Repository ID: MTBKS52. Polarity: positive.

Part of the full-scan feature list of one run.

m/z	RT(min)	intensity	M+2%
541.541	17.32	9.1e0	-
607.595	17.33	3.4e1	-
692.692	17.33	3.0e1	-
650.656	17.33	2.9e1	-
614.564	17.33	2.9e1	-
567.552	17.33	2.3e1	-
438.412	17.33	1.3e1	-
365.892	17.33	1.0e1	-
757.644	17.33	7.1e0	-
563.530	17.33	2.9e1	-
688.657	17.33	2.8e1	-
534.494	17.33	2.8e1	-
611.627	17.33	2.1e1	-
391.290	17.33	1.9e1	-
637.638	17.33	1.5e1	-
678.680	17.34	3.5e1	-
339.345	17.34	3.0e1	-
598.647	17.34	1.1e1	-
430.908	17.34	1.0e1	-
102.072	17.34	8.1e0	-
368.299	17.34	7.1e0	-
399.309	17.35	2.9e1	-
591.569	17.35	2.9e1	-
638.645	17.35	2.6e1	-
635.620	17.35	2.6e1	-
645.614	17.35	2.2e1	-
570.600	17.35	2.2e1	-
520.488	17.35	2.1e1	-
259.156	17.35	1.8e1	-
540.547	17.36	3.3e1	-
654.596	17.36	2.4e1	-
215.128	17.36	2.2e1	-
712.679	17.36	1.5e1	-
554.555	17.37	3.4e1	-
642.591	17.37	2.2e1	-
496.481	17.37	2.0e1	-
105.955	17.37	1.3e1	-
523.480	17.37	1.2e1	-
565.553	17.38	3.0e1	-
584.598	17.38	2.7e1	-
524.520	17.38	2.7e1	-
217.109	17.38	2.4e1	-
557.476	17.38	1.3e1	-
492.452	17.38	1.1e1	-
538.524	17.39	3.0e1	-
548.514	17.39	2.8e1	-
536.511	17.39	2.7e1	-
355.290	17.39	2.0e1	-
147.933	17.39	1.5e1	-
528.553	17.39	1.1e1	-
171.146	17.39	9.1e0	-
112.112	17.39	6.1e0	-
652.656	17.39	3.2e1	-
630.581	17.39	2.9e1	-
510.510	17.39	2.4e1	-
628.594	17.39	2.3e1	-
304.982	17.39	1.2e1	-
683.634	17.39	9.2e0	-
927.250	17.40	7.1e0	-
452.401	17.40	7.1e0	-
265.965	17.41	2.9e1	-
600.546	17.41	2.1e1	-
521.475	17.42	1.6e1	-
480.462	17.42	8.1e0	-
575.533	17.43	3.1e1	-
649.637	17.43	2.9e1	-
535.499	17.43	2.5e1	-
631.581	17.43	2.3e1	-
597.614	17.43	2.2e1	-
686.653	17.43	1.8e1	-
670.611	17.43	1.7e1	-
516.458	17.43	1.1e1	-
658.516	17.43	1.1e1	-
619.597	17.44	2.5e1	-
339.349	17.44	2.4e1	-
627.560	17.44	1.7e1	-
544.483	17.44	1.4e1	-
647.609	17.44	1.9e1	-
629.574	17.44	1.8e1	-
688.668	17.45	2.5e1	-
112.014	17.45	6.1e0	-
549.509	17.46	2.1e1	-
756.749	17.46	1.0e1	-
365.888	17.46	6.1e0	-
616.582	17.47	3.2e1	-
643.592	17.47	1.7e1	-
111.021	17.47	1.3e1	-
506.476	17.47	1.2e1	-
149.026	17.47	6.1e0	-
676.664	17.48	3.0e1	-
722.733	17.48	1.3e1	-
542.570	17.48	1.2e1	-
672.534	17.48	7.1e0	-
644.597	17.49	2.4e1	-
522.496	17.49	2.2e1	-
703.709	17.49	1.8e1	-
570.607	17.49	1.7e1	-
124.094	17.49	1.5e1	-
681.603	17.49	1.4e1	-
304.980	17.49	1.4e1	-
533.505	17.49	1.2e1	-
653.586	17.49	1.2e1	-
129.987	17.50	2.2e1	-
399.315	17.50	2.0e1	-
714.664	17.50	1.7e1	-
720.738	17.50	1.4e1	-
250.171	17.50	9.1e0	-
591.568	17.51	3.2e1	-
605.573	17.51	2.8e1	-
443.342	17.51	2.3e1	-
546.492	17.51	2.1e1	-
567.564	17.52	2.5e1	-
670.622	17.52	1.6e1	-
539.536	17.53	2.4e1	-
572.522	17.53	1.5e1	-
730.712	17.53	1.4e1	-
541.560	17.53	1.0e1	-
444.320	17.53	6.1e0	-
568.573	17.54	3.5e1	-
617.571	17.54	2.8e1	-
587.521	17.54	2.0e1	-
695.656	17.54	9.9e0	-
538.533	17.55	3.4e1	-
646.643	17.55	3.4e1	-
555.572	17.55	2.1e1	-
229.142	17.55	2.0e1	-
533.484	17.55	1.7e1	-
136.025	17.55	1.1e1	-
676.663	17.55	2.8e1	-
534.501	17.55	2.3e1	-
586.521	17.55	2.1e1	-
259.151	17.55	1.5e1	-
528.535	17.55	9.5e0	-
558.494	17.56	1.6e1	-
709.665	17.56	1.3e1	-
103.133	17.56	7.1e0	-
573.504	17.57	1.9e1	-
406.334	17.57	1.3e1	-
149.934	17.57	1.2e1	-
482.476	17.57	8.1e0	-
632.603	17.58	3.2e1	-
662.660	17.58	3.0e1	-
574.532	17.58	2.6e1	-
619.609	17.58	2.1e1	-
111.023	17.58	1.0e1	-
542.571	17.60	1.5e1	-
557.477	17.60	1.4e1	-
672.643	17.61	2.7e1	-
339.346	17.61	1.6e1	-
250.176	17.61	1.1e1	-
413.277	17.61	2.9e1	-
145.989	17.61	2.5e1	-
537.923	17.61	2.3e1	-
215.129	17.61	2.0e1	-
649.658	17.61	1.9e1	-
583.599	17.61	1.9e1	-
259.162	17.61	1.2e1	-
660.643	17.62	3.0e1	-
802.790	17.62	2.7e1	-
575.534	17.62	2.6e1	-
565.546	17.62	2.3e1	-
702.660	17.62	2.1e1	-
735.772	17.62	9.1e0	-
678.689	17.63	3.2e1	-
520.488	17.63	2.1e1	-
553.559	17.63	1.9e1	-
870.759	17.63	1.8e1	-
443.331	17.63	1.6e1	-
668.707	17.63	1.2e1	-
642.603	17.64	2.8e1	-
770.843	17.64	2.6e1	-
588.543	17.64	2.5e1	-
505.446	17.64	1.2e1	-
870.775	17.65	1.9e1	-
575.402	17.65	1.1e1	-
1178.771	17.65	1.0e1	-
646.625	17.66	3.4e1	-
644.596	17.66	3.3e1	-
702.865	17.66	3.1e1	-
634.872	17.66	2.9e1	-
694.667	17.66	2.6e1	-
623.636	17.66	2.2e1	-
673.891	17.66	2.1e1	-
909.796	17.66	1.0e1	-
610.617	17.66	3.2e1	-
129.991	17.66	2.8e1	-
630.590	17.66	2.7e1	-
507.469	17.66	1.6e1	-
784.695	17.66	1.0e1	-
273.167	17.67	2.7e1	-
628.576	17.67	2.6e1	-
535.506	17.67	1.7e1	-
102.094	17.67	1.7e1	-
705.809	17.67	8.1e0	-
566.887	17.68	2.7e1	-
456.853	17.68	9.3e0	-
562.524	17.69	2.8e1	-
508.485	17.69	1.7e1	-
462.869	17.69	1.5e1	-
1006.746	17.69	1.4e1	-
